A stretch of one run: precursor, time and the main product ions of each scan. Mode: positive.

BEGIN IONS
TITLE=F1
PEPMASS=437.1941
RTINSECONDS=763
116.986 12
143.024 14
148.973 11
183.055 13
183.147 12
185.110 13
199.022 17
243.091 12
243.287 11
247.084 11
250.187 14
289.173 11
295.067 10
305.240 10
313.175 10
326.116 10
352.145 10
371.169 10
373.167 10
394.226 11
395.138 10
437.197 100
END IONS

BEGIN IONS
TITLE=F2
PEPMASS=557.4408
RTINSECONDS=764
123.044 8
141.095 8
155.050 11
194.999 10
233.078 8
276.074 8
277.139 8
289.731 9
293.206 9
299.158 10
301.286 10
323.186 10
342.304 9
353.133 9
354.978 11
389.131 9
395.237 9
483.130 9
535.482 9
552.103 11
555.542 8
557.440 100
END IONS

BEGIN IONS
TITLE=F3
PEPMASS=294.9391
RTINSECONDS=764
104.938 10
115.964 93
116.971 10
117.960 100
118.961 10
119.954 33
120.958 10
133.977 23
135.969 15
137.017 9
150.125 9
158.968 9
187.958 8
188.018 10
192.879 8
211.947 16
229.958 21
231.953 20
239.950 8
250.143 10
255.008 10
278.129 10
END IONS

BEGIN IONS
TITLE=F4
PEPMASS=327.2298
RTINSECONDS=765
115.967 9
116.970 10
192.872 11
210.886 13
211.887 9
212.880 8
215.890 22
217.884 9
222.869 14
228.893 26
230.874 12
233.901 21
235.893 10
236.892 8
243.888 16
245.882 14
253.904 9
261.897 24
263.890 11
279.903 9
325.211 15
327.230 100
END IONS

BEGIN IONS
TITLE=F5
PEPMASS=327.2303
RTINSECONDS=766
115.966 10
118.968 7
126.965 8
192.872 7
194.871 7
196.872 6
202.867 10
210.884 7
212.882 9
215.888 15
222.860 6
228.899 8
230.861 10
233.898 7
235.898 11
238.880 12
243.889 9
253.904 12
261.898 8
263.891 7
325.216 9
327.230 100
END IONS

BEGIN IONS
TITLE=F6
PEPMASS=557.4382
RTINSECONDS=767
101.069 7
184.883 7
233.077 11
245.110 6
248.204 7
255.062 8
263.008 9
285.137 8
293.212 8
318.160 9
320.921 8
328.299 7
331.074 6
349.227 8
351.259 7
353.243 6
371.255 7
376.241 7
419.270 8
424.279 9
555.384 7
557.439 100
END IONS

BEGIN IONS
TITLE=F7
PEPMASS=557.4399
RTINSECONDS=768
149.038 9
165.058 6
179.003 6
231.052 7
239.024 6
255.030 7
279.201 6
313.103 7
321.178 7
327.219 8
351.209 8
365.101 6
369.096 8
391.208 8
421.210 9
423.283 6
443.235 6
492.195 6
513.369 7
555.303 7
555.456 11
557.438 100
END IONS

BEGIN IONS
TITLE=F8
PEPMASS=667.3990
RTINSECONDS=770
160.982 10
165.094 10
200.998 8
214.086 9
222.856 7
303.173 8
311.305 8
323.172 7
329.240 7
343.217 7
353.040 7
354.087 8
359.226 8
365.146 7
365.196 10
366.241 8
403.267 9
475.258 7
531.312 8
665.406 12
665.534 9
667.402 100
END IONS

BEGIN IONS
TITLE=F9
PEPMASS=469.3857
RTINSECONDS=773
111.079 5
158.971 5
170.995 7
174.991 8
181.028 5
184.049 5
201.019 5
214.051 5
225.093 5
233.940 5
272.938 5
273.091 5
302.211 5
327.227 8
332.254 5
351.190 7
353.130 5
353.855 6
403.147 5
466.116 5
466.531 13
469.387 100
END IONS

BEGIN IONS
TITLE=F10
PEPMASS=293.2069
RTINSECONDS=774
115.964 100
116.973 8
117.960 62
119.955 17
123.083 8
133.978 26
134.981 8
135.971 9
137.131 10
148.023 9
169.953 10
204.104 8
211.950 15
222.883 10
229.963 7
231.955 12
234.159 8
247.968 11
248.141 8
262.141 8
291.217 8
291.251 11
END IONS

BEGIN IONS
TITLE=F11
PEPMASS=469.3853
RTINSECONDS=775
90.980 4
97.104 4
159.006 3
160.989 3
171.025 3
178.998 4
189.008 3
201.004 4
209.044 4
213.038 3
214.051 7
219.925 5
241.056 5
256.094 4
279.144 4
301.203 3
375.254 5
375.308 4
377.234 4
399.106 4
466.529 5
469.385 100
END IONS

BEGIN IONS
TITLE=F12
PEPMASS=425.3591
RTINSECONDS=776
74.952 8
115.964 10
126.977 9
129.980 8
130.998 13
141.022 8
145.024 10
167.038 8
170.998 17
173.988 9
184.977 8
189.013 15
191.000 20
199.002 9
201.007 9
203.018 11
211.026 13
239.070 8
301.146 9
339.185 8
385.200 8
425.361 100
END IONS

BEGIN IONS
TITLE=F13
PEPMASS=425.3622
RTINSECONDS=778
98.962 7
158.993 14
167.036 16
169.033 9
170.992 11
173.010 22
174.992 15
176.990 11
185.011 12
187.006 10
189.006 22
190.907 7
203.020 10
241.124 7
337.149 7
341.198 8
358.203 8
359.216 12
377.245 8
423.204 8
423.271 11
425.360 100
END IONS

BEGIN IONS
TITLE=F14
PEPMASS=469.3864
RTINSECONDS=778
111.085 7
126.991 6
144.982 5
145.018 6
170.993 5
192.016 5
195.067 5
196.989 6
199.031 5
201.024 7
215.053 5
239.036 5
301.176 5
301.206 10
303.187 6
317.162 8
335.163 6
339.163 6
339.189 5
345.293 6
466.539 13
469.388 100
END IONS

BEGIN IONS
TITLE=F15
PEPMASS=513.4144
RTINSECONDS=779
123.143 5
130.164 7
187.109 5
213.018 4
256.265 5
280.864 6
283.170 5
299.200 6
327.225 9
328.230 4
331.009 5
341.212 5
343.218 8
356.039 4
358.202 5
377.236 5
388.222 5
419.229 5
430.298 4
453.809 5
467.258 5
513.413 100
END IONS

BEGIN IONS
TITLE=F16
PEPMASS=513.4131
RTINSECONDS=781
135.000 5
141.126 6
155.154 6
256.263 8
256.301 5
257.270 8
283.267 5
311.291 5
316.790 5
318.795 9
325.814 6
328.229 7
337.799 6
339.185 6
355.053 6
357.195 5
371.085 6
381.803 6
385.130 5
510.293 6
510.580 6
513.412 100
END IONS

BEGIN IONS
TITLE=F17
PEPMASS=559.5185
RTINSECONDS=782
158.973 6
191.028 7
199.039 6
221.121 6
241.047 6
279.200 6
301.133 6
321.135 6
323.136 7
325.176 6
327.226 22
329.236 6
341.308 7
345.215 7
391.216 6
421.283 7
421.320 7
423.346 6
475.207 6
532.101 6
557.439 57
559.519 100
END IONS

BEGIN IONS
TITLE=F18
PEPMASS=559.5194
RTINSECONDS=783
182.099 6
205.157 6
221.094 7
241.017 6
255.057 7
255.119 6
267.057 6
320.025 6
325.227 8
327.223 6
373.233 8
388.125 6
393.213 8
405.098 6
413.281 6
423.273 7
429.772 7
495.384 6
543.428 7
557.439 55
557.545 7
559.519 100
END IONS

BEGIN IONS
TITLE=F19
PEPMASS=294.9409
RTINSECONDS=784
102.968 5
115.965 100
116.143 4
116.972 10
117.961 60
118.962 5
119.956 32
125.967 6
129.954 5
133.974 10
134.986 6
135.968 8
137.101 6
137.970 6
182.097 5
187.964 4
211.948 11
213.950 5
229.958 19
231.954 8
239.107 6
247.966 6
END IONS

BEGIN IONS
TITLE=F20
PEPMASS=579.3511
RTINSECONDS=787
126.072 13
170.052 10
175.149 12
214.168 11
255.052 8
296.174 10
301.131 11
305.243 9
327.226 19
328.228 17
330.235 9
343.224 11
368.199 9
371.004 8
373.229 17
408.329 9
433.148 11
493.240 11
535.426 9
535.946 9
577.315 9
579.350 100
END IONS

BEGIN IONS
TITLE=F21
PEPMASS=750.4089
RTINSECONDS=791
127.152 3
243.162 3
247.208 3
299.068 3
327.222 6
343.215 4
372.184 3
375.251 3
383.100 4
398.241 3
441.324 3
443.139 3
469.271 3
606.098 3
653.327 3
693.346 4
709.379 100
710.383 50
711.378 51
711.467 5
711.714 3
712.385 13
END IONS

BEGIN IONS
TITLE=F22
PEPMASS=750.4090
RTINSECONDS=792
121.069 4
175.110 4
235.134 3
248.210 3
329.304 3
385.185 3
438.185 4
441.278 3
483.170 3
653.447 3
683.570 3
693.346 5
709.304 4
709.382 100
710.384 60
711.383 48
711.524 4
712.380 10
713.395 5
715.612 3
747.492 3
750.408 3
END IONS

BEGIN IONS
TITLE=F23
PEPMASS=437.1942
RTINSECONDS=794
142.950 8
160.990 7
185.009 12
189.006 7
190.998 9
193.990 8
217.043 7
231.053 7
242.079 7
270.324 8
284.818 9
303.157 7
304.119 7
325.210 10
327.225 13
339.143 7
359.207 7
364.194 7
369.253 8
388.328 7
393.226 7
437.194 100
END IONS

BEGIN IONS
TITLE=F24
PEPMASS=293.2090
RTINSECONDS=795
47.914 6
97.100 8
115.964 100
116.969 7
117.960 52
119.954 18
125.960 6
126.970 7
177.123 6
185.974 9
187.138 7
205.972 7
211.946 10
213.944 6
216.879 6
220.137 6
225.150 7
229.956 19
239.906 6
249.879 7
274.214 8
291.267 7
END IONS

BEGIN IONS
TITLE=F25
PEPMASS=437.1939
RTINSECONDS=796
90.982 17
156.979 11
158.997 14
167.043 11
168.039 11
169.027 11
170.992 13
171.028 11
173.025 14
201.044 13
227.066 14
245.079 12
268.064 17
297.122 11
358.966 11
366.215 12
371.177 11
373.238 12
396.205 12
434.278 13
435.346 16
437.194 100
END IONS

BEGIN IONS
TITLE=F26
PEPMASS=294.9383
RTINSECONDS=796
98.962 7
105.070 7
107.089 10
115.965 100
116.971 12
117.961 76
118.963 7
119.956 20
120.955 7
125.964 6
126.968 13
128.963 7
133.977 21
135.120 6
158.975 7
169.043 7
183.114 7
211.948 12
229.955 29
247.967 16
252.143 7
254.161 7
END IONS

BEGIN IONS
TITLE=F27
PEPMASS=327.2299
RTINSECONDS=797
115.965 15
116.972 8
192.874 9
194.869 6
202.859 10
210.883 17
215.890 24
217.884 11
220.871 10
228.899 10
233.901 19
235.896 21
236.899 6
238.881 8
240.873 6
243.886 14
245.880 10
251.904 10
256.898 6
261.896 9
325.214 21
327.231 100
END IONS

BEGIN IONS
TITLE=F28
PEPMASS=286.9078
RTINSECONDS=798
115.964 80
116.972 28
117.960 41
185.874 22
192.873 98
193.877 34
194.870 41
202.867 62
204.860 25
210.884 100
212.882 40
215.890 38
217.886 33
222.866 31
228.895 62
230.876 45
232.866 27
233.902 33
235.897 25
238.879 26
240.876 22
285.221 27
END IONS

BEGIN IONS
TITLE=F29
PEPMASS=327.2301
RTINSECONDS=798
115.966 15
160.002 7
192.873 16
194.874 10
210.883 24
212.879 15
215.890 22
216.892 10
220.872 8
228.894 12
230.870 10
232.867 9
233.903 21
235.895 27
238.881 17
240.872 10
243.889 17
245.882 12
251.913 7
253.907 10
325.216 25
327.229 100
END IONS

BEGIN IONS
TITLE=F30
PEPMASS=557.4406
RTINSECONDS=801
171.010 10
190.973 10
200.244 8
227.024 7
233.072 15
250.294 8
253.037 11
255.063 7
319.211 7
327.309 7
350.119 8
355.215 7
373.231 11
374.016 7
375.251 8
464.046 7
481.808 11
510.208 7
510.855 7
515.556 10
554.535 9
557.439 100
END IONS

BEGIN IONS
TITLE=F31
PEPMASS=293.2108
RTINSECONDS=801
115.964 100
116.971 19
117.959 89
119.954 15
126.973 21
133.924 11
133.974 20
135.972 10
158.968 19
161.113 11
167.954 11
169.110 9
171.976 10
199.115 10
205.103 10
211.951 16
229.878 10
229.959 17
231.956 16
232.138 12
247.967 16
252.977 12
END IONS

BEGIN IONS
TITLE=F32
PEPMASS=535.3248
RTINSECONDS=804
200.869 15
240.825 15
264.080 14
265.001 15
290.797 17
291.805 15
301.217 17
318.792 22
325.209 16
327.229 14
336.806 14
337.825 14
341.201 17
343.833 16
363.789 17
365.204 14
381.807 16
408.791 15
426.806 25
433.091 15
449.208 14
535.326 100
END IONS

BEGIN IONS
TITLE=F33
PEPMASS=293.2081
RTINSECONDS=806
76.934 8
99.947 8
115.964 100
116.976 9
117.961 76
117.981 14
118.966 10
119.956 16
120.927 9
126.972 8
133.933 8
133.974 16
135.969 10
216.867 13
221.115 7
229.957 18
230.032 8
231.951 13
247.964 13
249.962 8
276.140 7
291.265 8
END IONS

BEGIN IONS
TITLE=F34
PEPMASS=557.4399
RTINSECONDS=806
137.965 8
204.034 8
210.023 10
217.090 8
263.156 10
267.121 11
273.116 9
287.249 8
325.216 9
335.043 12
354.229 10
367.799 7
371.213 9
373.255 9
389.109 10
395.249 8
423.178 10
485.291 8
491.304 10
552.692 9
554.263 7
557.441 100
END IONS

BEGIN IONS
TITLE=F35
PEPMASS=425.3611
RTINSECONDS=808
115.964 6
116.971 9
117.960 7
120.969 5
157.137 7
158.997 10
171.029 6
175.004 9
176.992 7
178.993 6
181.052 9
182.187 6
183.012 6
184.987 8
185.009 8
191.004 9
199.060 6
201.000 6
325.173 7
341.198 8
423.207 6
425.362 100
END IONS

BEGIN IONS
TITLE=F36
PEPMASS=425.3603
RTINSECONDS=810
80.047 10
84.959 9
134.003 9
139.004 7
144.003 7
160.990 7
170.995 26
171.040 10
172.991 8
181.053 7
183.028 7
185.011 10
189.005 11
197.050 10
199.022 8
201.028 7
203.004 7
209.093 8
223.101 8
341.200 8
381.166 8
425.361 100
END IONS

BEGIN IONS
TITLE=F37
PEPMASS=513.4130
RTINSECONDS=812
95.091 7
163.941 5
165.162 5
214.080 6
232.144 5
241.019 6
243.068 6
243.106 7
249.087 7
273.793 6
299.191 8
315.803 6
329.820 5
331.997 5
343.222 20
343.839 5
344.243 6
365.203 5
469.200 5
505.991 5
511.798 7
513.412 100
END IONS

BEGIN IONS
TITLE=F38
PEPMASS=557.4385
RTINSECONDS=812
131.089 8
145.104 6
154.998 6
158.966 6
167.035 5
172.994 6
180.100 7
202.085 9
217.081 5
255.049 7
255.951 7
276.143 5
282.913 6
295.149 7
315.199 8
321.252 5
325.215 7
370.342 6
375.247 5
432.180 6
437.835 6
557.436 100
END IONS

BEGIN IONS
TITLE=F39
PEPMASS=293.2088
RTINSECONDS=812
95.066 7
115.964 100
116.972 14
117.960 73
119.955 11
128.949 7
133.974 13
134.064 8
135.969 11
150.974 6
156.977 7
158.961 10
158.988 8
208.863 10
211.947 16
212.954 7
225.117 8
227.140 9
229.958 23
231.952 7
247.967 18
252.013 7
END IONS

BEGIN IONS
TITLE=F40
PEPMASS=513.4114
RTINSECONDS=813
138.059 8
144.079 5
208.883 5
209.136 5
256.267 5
283.265 9
299.202 5
306.195 6
308.798 5
322.172 5
343.225 13
353.806 5
381.805 8
404.753 5
408.778 5
442.234 5
453.800 5
466.420 5
468.857 5
471.789 5
472.793 5
513.414 100
END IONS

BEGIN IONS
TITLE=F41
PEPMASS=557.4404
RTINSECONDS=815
133.104 8
142.107 8
149.026 10
181.948 6
223.090 8
233.074 9
269.074 8
301.217 7
317.256 7
318.039 7
341.205 8
343.212 7
348.328 6
370.139 6
371.213 7
373.189 7
419.099 7
463.232 9
484.384 7
489.182 7
512.256 8
557.438 100
END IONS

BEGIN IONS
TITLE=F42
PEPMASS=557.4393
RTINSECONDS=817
147.007 8
187.011 8
189.049 8
241.037 8
247.093 7
255.049 7
258.019 9
299.188 10
316.991 7
320.170 8
323.186 8
324.033 8
325.197 9
326.191 8
327.244 8
341.212 8
353.262 7
355.952 10
373.209 8
517.303 8
554.528 8
557.438 100
END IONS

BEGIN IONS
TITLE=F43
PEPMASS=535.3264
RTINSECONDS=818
132.099 13
133.083 12
167.007 10
213.003 13
225.102 14
233.078 28
290.350 11
317.806 11
318.789 20
336.804 16
345.836 12
353.158 11
361.121 11
363.787 15
381.797 14
391.197 11
401.153 12
403.200 11
425.033 12
426.793 33
491.322 13
535.326 100
END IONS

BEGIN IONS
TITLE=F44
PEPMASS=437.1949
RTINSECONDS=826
74.033 8
130.998 9
131.084 9
132.994 7
146.018 9
155.038 7
174.018 8
176.050 8
184.989 12
201.010 8
203.024 15
209.085 8
225.046 8
233.084 8
255.059 10
284.208 8
303.121 7
327.224 13
349.193 8
350.071 8
435.330 12
437.193 100
END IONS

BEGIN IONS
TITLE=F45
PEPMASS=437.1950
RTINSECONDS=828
90.982 7
121.065 6
140.009 9
147.017 8
152.033 8
155.037 8
170.052 6
174.992 6
207.066 6
211.070 7
217.087 6
236.119 6
255.138 8
321.143 6
339.170 7
347.183 6
349.201 7
350.197 6
352.164 7
370.117 7
390.772 7
437.194 100
END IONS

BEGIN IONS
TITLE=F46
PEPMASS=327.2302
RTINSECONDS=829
100.958 6
115.962 10
116.969 9
117.960 7
132.008 7
192.876 12
194.868 7
210.886 14
215.891 19
220.869 8
228.894 13
233.901 19
235.898 16
238.880 14
243.886 18
245.878 8
258.886 7
261.894 7
263.887 7
281.899 9
325.214 18
327.230 100
END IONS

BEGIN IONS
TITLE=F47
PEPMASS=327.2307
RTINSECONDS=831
115.965 9
116.974 12
192.875 8
210.884 15
215.890 18
217.883 9
220.870 15
222.867 10
230.873 9
232.873 9
233.900 22
234.899 8
235.899 14
238.876 14
240.874 7
243.886 8
245.880 8
246.906 7
251.911 9
261.892 8
325.212 23
327.231 100
END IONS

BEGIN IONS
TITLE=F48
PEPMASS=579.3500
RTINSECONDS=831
84.044 11
90.979 11
155.036 9
177.115 9
197.190 9
213.047 11
277.162 12
317.233 9
355.953 9
373.234 12
400.204 10
411.165 8
413.268 12
445.049 8
479.838 8
536.375 8
537.112 11
549.971 11
577.311 9
577.365 8
577.435 10
579.351 100
END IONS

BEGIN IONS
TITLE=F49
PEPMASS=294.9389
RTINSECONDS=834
90.971 5
115.055 5
115.964 100
117.959 44
119.959 28
125.960 8
126.967 5
133.977 22
135.971 14
150.101 5
151.049 6
158.964 12
159.078 5
211.944 12
213.943 7
214.942 5
229.958 15
231.950 6
247.967 6
255.296 5
293.161 6
293.184 4
END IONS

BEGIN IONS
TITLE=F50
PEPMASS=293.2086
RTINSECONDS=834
97.954 7
115.964 100
116.971 8
117.960 84
118.961 14
119.957 15
121.008 8
125.958 15
126.961 8
127.004 7
133.976 18
134.975 7
136.000 9
161.126 7
210.847 6
211.948 15
213.948 10
221.097 7
229.958 19
232.959 9
252.266 7
293.211 7
END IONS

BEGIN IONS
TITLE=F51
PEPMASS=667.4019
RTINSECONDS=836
90.978 11
115.960 9
158.966 11
181.951 8
184.883 15
190.893 10
261.113 8
316.153 8
319.225 10
327.231 14
329.239 9
330.250 9
333.273 9
350.066 10
365.181 16
370.021 12
383.151 8
485.371 9
496.268 11
521.289 8
664.465 9
667.404 100
END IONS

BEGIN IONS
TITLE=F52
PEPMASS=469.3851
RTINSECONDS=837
97.111 4
120.964 5
158.963 5
164.079 4
180.106 7
184.888 5
209.041 4
284.081 4
287.801 5
298.367 5
318.796 4
329.188 4
334.046 4
383.271 4
408.786 6
427.256 4
443.025 5
466.292 4
466.493 4
466.535 5
467.541 8
469.387 100
END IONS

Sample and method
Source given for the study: environmental samples
MS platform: maXis
Study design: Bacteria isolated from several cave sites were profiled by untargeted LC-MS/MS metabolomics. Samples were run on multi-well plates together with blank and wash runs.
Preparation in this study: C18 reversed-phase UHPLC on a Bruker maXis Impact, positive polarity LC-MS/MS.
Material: bacterial isolate
Setting: cave
Dataset: Cave Bacteria Metabolic Profiling
